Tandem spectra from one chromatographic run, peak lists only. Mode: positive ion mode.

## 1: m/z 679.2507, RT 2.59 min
365.1375|100
337.1032|64
366.1440|15
338.1049|11
337.0417|4
375.8628|4
641.2709|3
534.7479|3
539.5615|3
161.0382|2
235.0029|2
598.4653|2
362.9192|2
460.9832|2

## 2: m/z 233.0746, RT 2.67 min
233.0784|100
105.0335|14
170.9224|5
209.0706|5
214.9171|4
102.0272|4
177.0923|4
221.9917|3
163.0736|3
197.0963|3
215.0193|3

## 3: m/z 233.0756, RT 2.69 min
233.0766|100
215.0224|13
178.9999|6
197.0176|5
218.0699|5
216.0603|4
105.0309|4
209.0627|4
163.0690|3
186.9296|3
158.0164|3
172.9632|3
164.0791|3

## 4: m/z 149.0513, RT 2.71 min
105.0332|100
106.0363|14
102.9865|6
140.9508|6
125.9613|5
77.0288|5

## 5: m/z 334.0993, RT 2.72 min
149.0577|100
150.0628|28
105.0334|20
334.0997|16
215.0231|6
160.9874|5
133.0877|5
277.6958|4
175.9279|4
172.9547|4
215.0705|3
313.2090|3
121.0087|3
151.0670|3

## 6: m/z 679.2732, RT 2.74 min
365.1359|100
337.1031|33
366.1411|25
338.1033|5
367.1420|5
365.1909|3
525.5553|3
535.5480|3
651.5639|3
619.4250|2
614.7780|2
613.0301|2
400.0616|2
465.7183|2

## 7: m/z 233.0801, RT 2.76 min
233.0766|100
105.0310|18
197.0118|11
209.0611|11
224.1463|6
215.0229|6
224.0770|6
160.9794|5
222.9540|5
169.9438|5
209.2339|5
215.2074|4
131.0014|4
132.9779|4

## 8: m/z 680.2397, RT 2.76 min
365.1356|100
337.1054|44
366.1368|13
338.1074|7
196.9187|3
183.8768|2
143.0796|2
372.1159|2
391.0545|2
407.1236|2
579.0352|2
90.9776|2
105.0338|2
400.8903|2

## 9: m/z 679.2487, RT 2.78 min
365.1362|100
337.1063|65
366.1414|28
338.1105|11
319.7458|6
621.0570|5
637.3358|4
339.1749|4
583.6185|4
599.8352|4
283.9547|3
635.3521|3
153.1437|3
285.0566|3

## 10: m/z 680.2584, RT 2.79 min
365.1362|100
337.1050|37
366.1413|15
338.1089|10
184.8844|3
508.5094|3
323.0146|3
468.8398|2
175.1390|2
431.0369|2
532.5964|2

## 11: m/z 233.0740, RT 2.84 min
233.0767|100
105.0343|19
218.0614|10
215.0219|7
224.0356|7
209.0604|7
197.0166|7
146.9664|6
207.0493|6
218.0268|6
161.9129|5
109.1041|5
133.0172|4
140.9784|4

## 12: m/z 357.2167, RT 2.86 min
250.1533|100
357.2129|67
355.2896|37
216.1225|26
163.0793|23
105.0341|15
143.0950|12
201.9888|11
334.4127|9
176.0994|9
251.1531|9
99.9827|9
176.9185|9
250.1180|9

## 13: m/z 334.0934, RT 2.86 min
149.0587|100
150.0613|30
105.0336|10
243.1690|5
173.0506|4
311.1861|4
106.0388|4
297.1253|4
312.7119|4
291.9673|4
313.8893|4
268.0594|3
218.0221|3
267.9368|3

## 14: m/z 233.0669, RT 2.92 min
105.0338|100
218.0722|91
209.0608|89
215.0202|58
197.0114|44
127.0428|33
181.9514|31
124.0266|30
201.0092|25
160.9900|22
176.1045|21
189.1589|21
228.9725|21
208.9574|19

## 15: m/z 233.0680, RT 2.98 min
105.0322|100
209.0615|58
215.0215|43
183.0508|35
221.0735|24
218.0731|21
194.9615|19
207.0185|18
188.9264|16
209.9635|15
223.1282|14
101.0597|13
199.0414|13
219.0310|13

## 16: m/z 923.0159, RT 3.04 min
923.0140|100
789.9890|57
677.9740|37
565.9628|20
247.9305|18
321.9294|12
453.9488|9
678.9769|9
790.9990|7
563.9655|6
248.9144|6
789.9041|6
545.9564|5
807.9933|5

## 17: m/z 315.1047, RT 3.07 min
149.0590|100
150.0630|13
105.0334|11

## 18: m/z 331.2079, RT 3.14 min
149.0595|100
331.2107|28
150.0656|14
105.0339|9
329.1874|4
97.0515|4
95.0504|3
114.1373|3
267.0402|3
241.0913|3
190.0754|3
240.8578|3
183.1716|3
244.9297|3

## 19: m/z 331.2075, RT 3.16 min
149.0596|100
331.2094|45
329.1888|3
105.0312|3

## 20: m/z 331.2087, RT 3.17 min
149.0589|100
331.2092|71
329.1911|10
150.0593|6
105.0328|5
154.9449|4
281.9642|3
311.8870|3
319.0410|3
236.2186|2
160.9180|2
272.0806|2
289.1172|2
297.0366|2

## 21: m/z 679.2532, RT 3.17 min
365.1342|100
337.1026|54
366.1353|24
338.1057|9
344.9990|3
408.9505|3
409.0706|3
408.9128|3
277.8918|3
596.1492|3
302.7739|2
337.3619|2
634.7546|2
339.1183|2

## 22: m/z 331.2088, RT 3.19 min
149.0589|100
331.2099|62
105.0311|6
329.1965|5
150.0624|4
234.1642|2

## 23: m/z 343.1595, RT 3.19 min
163.0746|100
105.0332|28
164.0798|22
95.0461|6
296.1069|5
331.2175|4
145.0527|4
278.9185|3
307.0546|3
196.9931|3
272.8479|3
170.0574|3
341.3556|3
244.8963|3

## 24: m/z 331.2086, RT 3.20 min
149.0589|100
331.2081|59
329.1954|9
105.0332|5
150.0644|3
233.1588|3
116.0704|3
271.1176|2
309.9960|2
107.0414|2
140.9970|2
149.0073|2
271.9558|2

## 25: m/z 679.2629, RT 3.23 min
365.1359|100
337.1035|46
366.1415|19
367.1411|9
338.1078|6
365.0901|5
365.0674|5
217.1143|4
337.0665|4
207.9872|3
384.9047|3
574.9825|3
532.6842|2
514.4054|2

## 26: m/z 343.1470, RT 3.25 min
163.0756|100
105.0329|28
164.0789|22
106.0333|6
228.1507|5
163.0318|4
190.9615|4
229.0534|4
196.0254|4
251.1535|4
209.9696|4
283.0832|4
166.9974|3
233.0779|3

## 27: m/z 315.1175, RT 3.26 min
149.0588|100
150.0623|11
105.0336|10

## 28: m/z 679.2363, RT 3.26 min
365.1349|100
337.1033|55
366.1370|21
338.1109|11
367.1444|7
339.1129|5
366.0887|5
486.0941|4
520.2194|4
369.2815|4
234.9543|3
273.0799|3
381.8707|3
243.1088|3

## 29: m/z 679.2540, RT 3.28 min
365.1356|100
337.1047|51
366.1393|25
338.1014|10
183.9456|4
510.5020|3
606.0228|3
267.0410|2
367.1249|2
387.8812|2
428.8963|2
474.9132|2
149.0633|2
229.0783|2

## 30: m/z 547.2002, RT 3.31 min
337.1048|100
233.0772|47
338.1094|29
526.5098|15
527.0020|13
451.0469|13
438.1183|12
118.0705|11
428.1789|10
468.8581|10
386.1038|10
217.0298|9
103.0403|8
423.2975|8

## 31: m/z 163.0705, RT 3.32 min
105.0338|100
140.0555|33
117.9771|19
143.0192|12
91.0522|11
106.0416|9
135.0382|9

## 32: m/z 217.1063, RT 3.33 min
105.0331|100
215.0227|54
197.0093|47
204.0570|21
195.1297|16
195.0483|15
195.2497|15
160.9887|11
181.1266|11
117.0019|11
180.1413|9
77.0371|9
151.9342|9
190.9589|9

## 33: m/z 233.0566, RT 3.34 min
105.0336|100
218.0688|57
215.0263|42
178.0791|28
208.0374|27
86.9731|24
77.0363|22
210.8796|22
120.9595|20
157.0842|19
209.0458|19
160.9904|18
163.0743|17
190.9677|17

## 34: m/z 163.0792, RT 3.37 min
105.0329|100
128.0546|65
140.0320|60
107.0265|42
137.0403|37
133.0133|33
157.9988|27
106.0340|23

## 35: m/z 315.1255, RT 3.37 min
149.0593|100
150.0625|11
105.0318|11

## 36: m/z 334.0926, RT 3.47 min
149.0586|100
334.0973|22
105.0342|17
150.0612|13
270.1153|4
215.0234|4
289.1586|4
179.0045|4
251.0118|4
298.0712|4
288.0179|4
311.0407|4
265.1276|3
276.9160|3

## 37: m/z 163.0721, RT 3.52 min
163.0754|100
105.0309|21
106.0367|5
138.0167|5
143.0536|5
133.0520|5
84.9605|4
103.0080|4
137.0547|4
149.0648|4
119.0484|4
146.0226|4
129.9634|4
139.9837|3

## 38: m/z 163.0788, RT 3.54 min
163.0757|100
105.0312|37
119.0438|7
97.0069|6
139.9780|6
140.0580|6
127.0001|6
137.0561|5
117.0688|4
123.0767|4
131.0361|4

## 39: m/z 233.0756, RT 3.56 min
233.0770|100
215.0212|19
105.0320|10
209.0652|9
179.0080|5
197.0037|5
168.9836|5
210.8947|5
186.9875|4
230.0201|4
218.0953|4
145.9641|4
195.8840|3
191.0556|3

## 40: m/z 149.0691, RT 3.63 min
105.0335|100
98.0100|7
77.0384|6
126.9665|5
106.0330|5
144.9821|4

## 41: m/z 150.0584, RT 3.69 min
105.0332|100
150.0609|48
106.0385|27
105.0166|17
126.9723|14
137.0545|10
136.0498|10
131.9708|9

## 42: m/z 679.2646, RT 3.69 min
365.1359|100
337.1031|48
338.1086|13
366.1342|11
365.0547|5
367.1302|5
351.9683|3
241.9558|3
255.9671|3
348.1140|3
425.9789|3
489.0372|3
637.5425|3
612.4720|3

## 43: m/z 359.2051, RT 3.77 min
163.0751|100
105.0339|20
179.0034|13
258.9206|9
276.1558|9
143.1124|8
347.0595|8
215.0202|6
234.9934|6
99.0440|6
211.0244|6
300.9667|6
273.1170|5
328.8920|5

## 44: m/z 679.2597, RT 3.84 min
365.1363|100
337.1031|44
366.1372|23
338.1043|11
339.1177|4
367.1368|4
365.2270|4
315.1035|3
313.1411|3
210.2018|3
238.1257|3
577.9683|3
149.0561|3
342.9282|2

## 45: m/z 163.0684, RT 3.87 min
105.0337|100
77.0398|40
91.0569|17
145.0646|14
112.9905|9

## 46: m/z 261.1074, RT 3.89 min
261.1082|100
219.9195|6
102.9729|5
197.0300|5
191.0674|4
258.0578|4
202.0364|4
149.0576|3
213.9671|3
190.9603|3
244.2163|3

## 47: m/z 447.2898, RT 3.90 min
447.2932|100
225.9920|11
381.2031|11
385.8806|11
431.5193|11
179.0635|11
399.2110|11
239.1303|10
284.2305|10
183.1384|10
425.0081|10
409.9538|10
165.9106|9
149.0580|9

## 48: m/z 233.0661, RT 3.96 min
179.0033|100
105.0333|68
79.0282|65
215.0239|46
212.0096|36
185.9557|30
193.9312|27
160.9597|26
171.1403|24
163.0665|23
191.9389|22
197.0143|21
221.0752|20
160.9866|17

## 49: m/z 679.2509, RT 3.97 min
365.1359|100
337.1081|45
338.1120|19
366.1399|16
574.8620|4
365.0248|4
191.9940|4
368.1440|4
567.5214|4
163.0733|3
276.0003|3
141.0873|3
212.9720|3
538.9338|3

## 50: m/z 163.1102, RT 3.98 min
105.0331|100
163.1107|91
107.0476|34
148.0540|20
106.0393|16

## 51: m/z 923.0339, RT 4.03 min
789.9894|100
677.9742|80
565.9619|26
433.9415|20
790.9887|18
453.9486|15
250.9112|15
247.9319|15
545.9582|15
321.9298|14
678.9870|14
563.9693|14
566.9479|13
248.9193|12

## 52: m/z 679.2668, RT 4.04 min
365.1360|100
337.1048|63
366.1409|17
365.0949|6
243.1019|5
338.1004|4
206.9771|3
581.9851|3
435.6592|3
548.0393|3
585.5692|3
203.1155|3
618.3524|3
149.0599|2

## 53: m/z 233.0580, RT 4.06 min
105.0329|100
209.0655|39
215.0240|29
160.9929|24
179.0087|23
106.0331|21
181.0354|21
99.9860|19
108.0973|19
122.0375|19
197.0072|15
181.1630|15
194.0038|15
150.9332|14

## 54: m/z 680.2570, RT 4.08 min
365.1342|100
337.1057|70
366.1398|21
338.1030|10
471.3133|4
496.2872|4
614.5537|4
577.6258|3
279.8095|3
523.5604|3
654.0231|3
105.0292|3
227.1460|3
357.2110|3

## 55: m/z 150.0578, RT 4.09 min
105.0324|100
100.0269|11
106.0377|11
131.9695|10
89.0560|9
144.9640|9
122.0242|7

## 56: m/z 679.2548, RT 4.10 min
365.1363|100
337.1029|65
366.1372|18
338.1016|12
367.1431|7
243.1013|4
338.0702|3
342.8746|3
372.0090|3
624.9526|3
203.8878|3
335.0036|3
362.2637|3
504.5583|3

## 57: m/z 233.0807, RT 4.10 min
197.0126|100
215.0238|84
105.0331|80
209.0680|45
215.1980|41
114.0633|33
173.0909|31
106.0366|28
117.9956|25
164.9843|23

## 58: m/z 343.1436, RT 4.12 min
163.0741|100
105.0332|19
164.0755|10
332.8913|4
132.1010|3
326.9183|3
215.0190|3
202.1030|3
297.0550|3
106.0374|3
331.2083|3
149.0574|3
213.0173|2
240.0020|2

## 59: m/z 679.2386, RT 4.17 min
365.1357|100
337.1015|50
366.1377|19
338.1147|10
637.5428|5
180.9942|4
530.9816|4
437.0646|4
510.9338|4
339.1083|3
149.0256|3
337.1452|3
377.0211|3
381.2138|3

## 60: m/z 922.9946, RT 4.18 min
789.9888|100
677.9744|73
565.9630|38
247.9339|33
790.9946|22
321.9279|21
453.9527|19
433.9371|14
545.9576|13
299.9302|13
563.9720|13
320.9197|11
808.0173|10
319.9293|10

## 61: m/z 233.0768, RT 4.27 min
233.0775|100
105.0329|27
215.0215|14
209.0654|11
210.0362|8
222.2760|7
167.9530|6
219.0123|6
117.9968|6
197.0016|5
179.0062|5
226.9479|5
205.1161|5
207.0511|4

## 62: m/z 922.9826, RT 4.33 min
789.9911|100
677.9791|56
321.9291|47
565.9662|37
247.9321|25
453.9465|22
678.9736|17
790.9955|16
299.9273|13
675.9816|13
229.9235|12
545.9602|12
245.9378|12
566.9581|11

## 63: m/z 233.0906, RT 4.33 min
105.0328|100
197.0129|59
209.0739|59
101.0597|55
141.0576|52
215.0247|41
209.0355|40
209.0593|38
176.9226|36
190.1589|34

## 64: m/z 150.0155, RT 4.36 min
105.0348|100
150.0175|28
104.9986|25
146.9984|19
77.0375|17
82.9609|13
89.0602|13

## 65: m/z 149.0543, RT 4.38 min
105.0329|100
109.0985|26
106.0420|23
130.0609|18
126.9599|13
130.0481|10
98.9942|9
93.0586|8
136.9333|7

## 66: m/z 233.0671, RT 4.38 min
105.0336|100
215.0289|97
179.0029|64
197.0129|57
163.0792|41
210.0432|40
217.1610|40
171.0396|36
160.9888|34
176.9259|33
209.0679|33
147.0814|29

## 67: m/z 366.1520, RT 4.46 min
243.0987|100
101.0656|91
345.0321|86
105.0347|72
347.0187|72
342.9930|67
192.8901|65
361.9659|60
329.9952|56
324.9603|53
262.8952|51
290.9049|51
268.9868|49
340.3794|47

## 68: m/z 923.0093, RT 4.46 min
923.0135|100
789.9907|55
677.9728|42
321.9294|19
565.9631|17
229.9213|14
247.9330|13
453.9523|10
319.9305|9
657.9690|8
250.9104|8
342.9164|8
433.9465|7
245.9355|6

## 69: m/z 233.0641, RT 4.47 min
209.0651|100
215.0269|75
105.0335|62
231.1335|33
106.0389|30
175.0283|30
186.0162|30
160.9943|26
197.0096|18

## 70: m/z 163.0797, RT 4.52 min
105.0339|100
124.9685|18
149.0622|12
123.0443|12
117.9837|9

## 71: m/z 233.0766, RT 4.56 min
233.0778|100
105.0319|20
209.0658|7
208.9395|6
193.0777|6
163.0385|5
209.2449|5
208.8916|5
215.0232|5
231.0918|4
215.1258|4
231.2421|4
231.1620|3

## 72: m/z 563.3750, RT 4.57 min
563.3774|100
474.0016|7
524.7930|5
272.8603|5
259.1495|4
285.0558|4
203.0348|4
337.1002|4
351.1231|4
120.0792|4
218.8570|4
431.1374|4
486.9412|3
229.0704|3

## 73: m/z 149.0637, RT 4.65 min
149.0601|100
105.0325|16
131.9313|2
106.0386|2
77.0388|1

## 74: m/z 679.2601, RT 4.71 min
365.1364|100
337.1064|64
366.1395|32
338.1112|16
365.0946|7
367.1391|4
443.2676|4
75.0450|4
433.0858|3
362.2133|3
619.0118|3
339.0103|3
325.8895|3
483.2178|3

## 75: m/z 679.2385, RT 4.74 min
365.1352|100
337.1038|69
366.1413|20
338.1006|10
365.0883|7
243.0964|7
183.1076|6
228.9435|5
435.4919|5
604.4597|5
185.1055|5
638.0345|5
475.9847|4
485.9888|4

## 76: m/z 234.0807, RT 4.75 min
234.0815|100
105.0370|25
195.0185|20
174.9906|19
221.0341|18
194.9362|15
229.9508|15
217.0764|14
181.9956|13
169.9309|11
170.1081|11

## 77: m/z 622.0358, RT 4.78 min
622.0302|100
337.0977|19
348.0182|15
323.1036|13
339.1090|13
469.0501|12
467.1713|12
531.0099|11
470.0358|11
173.0950|10
484.0157|10
219.0740|10
424.6892|10
311.2626|9

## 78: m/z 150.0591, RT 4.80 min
105.0324|100
150.0628|32
140.0309|8
89.0590|6

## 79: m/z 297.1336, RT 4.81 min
133.0633|100
212.0099|12
134.0674|12
244.1476|12
261.0956|11
285.1835|11
190.0831|11
212.9243|11
297.1297|11
265.0532|10
133.9245|9
274.9198|9
256.9553|9
85.0296|8

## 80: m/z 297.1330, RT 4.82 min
133.0658|100
265.9353|12
215.1037|11
257.2952|11
215.0227|10
273.0203|10
275.9398|10
181.1616|9
105.0338|9
243.1762|9
107.0798|8
124.0963|8
237.1083|8
162.9828|7

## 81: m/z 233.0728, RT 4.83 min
105.0322|100
209.0587|64
176.0426|39
215.0257|39
148.9820|36
197.0156|33
190.0918|29
209.0297|29
178.9708|27
192.9772|26
163.0740|24
181.0227|23
164.0742|22
145.0628|21

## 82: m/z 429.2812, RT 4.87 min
429.2816|100
151.0779|13
415.9966|11
390.8764|9
133.0659|8
291.0925|8
401.0266|7
197.0087|7
268.8859|6
311.0263|6
350.8833|6
394.4553|6
405.4973|6
328.9726|6

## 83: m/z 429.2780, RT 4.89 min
429.2838|100
313.7048|13
133.0644|11
387.2425|10
203.9719|10
234.0518|10
412.2718|10
228.9772|9
374.9758|9
415.2657|8
326.8688|7
329.0328|7
348.9379|7
391.0479|7

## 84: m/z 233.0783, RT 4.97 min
233.0782|100
209.1279|10
163.0789|10
174.0633|9
197.0083|9
80.9476|8
105.0359|8
231.1253|7
163.9446|7
209.0603|7
221.1608|7
154.0675|7
198.1418|6
215.0311|6

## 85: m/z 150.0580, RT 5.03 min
105.0337|100
146.0308|8
106.0395|7

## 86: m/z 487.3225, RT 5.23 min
487.3261|100
465.0098|11
172.9603|9
379.0535|9
189.9483|8
334.1004|7
297.0031|7
402.7836|7
484.1230|7
245.1186|7
407.0376|6
415.3678|6
444.1090|6
173.0822|6

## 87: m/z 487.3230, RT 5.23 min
487.3242|100
133.1624|11
448.6595|9
484.3272|8
100.0804|8
420.0490|7
430.0765|7
434.4679|7
272.8611|6
172.9572|6
170.9674|5
242.2851|5
361.0387|5
435.9268|5

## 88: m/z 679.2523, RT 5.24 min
365.1344|100
337.1045|43
366.1398|23
338.1024|6
635.9212|4
365.0732|4
543.6891|4
365.0014|3
480.8063|3
546.7632|3
164.0771|3
480.9627|3
611.9764|3
305.0252|3

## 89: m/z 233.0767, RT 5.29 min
233.0781|100
105.0327|30
215.0259|17
165.0837|9
156.1341|9
179.0092|9
180.0022|6
198.0122|6

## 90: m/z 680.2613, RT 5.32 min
365.1344|100
337.1023|68
366.1405|27
338.1027|9
339.1066|7
677.4487|7
338.1285|6
633.3399|3
365.0151|3
89.0519|3
364.7681|3
469.0497|3
589.2512|3
121.0273|3

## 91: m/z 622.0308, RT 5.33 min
622.0281|100
359.8610|21
306.8446|15
285.0626|14
305.1358|14
266.9248|12
582.9420|11
149.0572|11
568.9451|9
569.9455|9
362.9101|9
506.4250|9
570.8279|9
114.0499|9

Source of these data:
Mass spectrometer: maXis
Study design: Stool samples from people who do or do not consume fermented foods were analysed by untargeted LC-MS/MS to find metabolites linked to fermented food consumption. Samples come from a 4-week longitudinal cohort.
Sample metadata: run type: blank
Project: Danone fermentation study
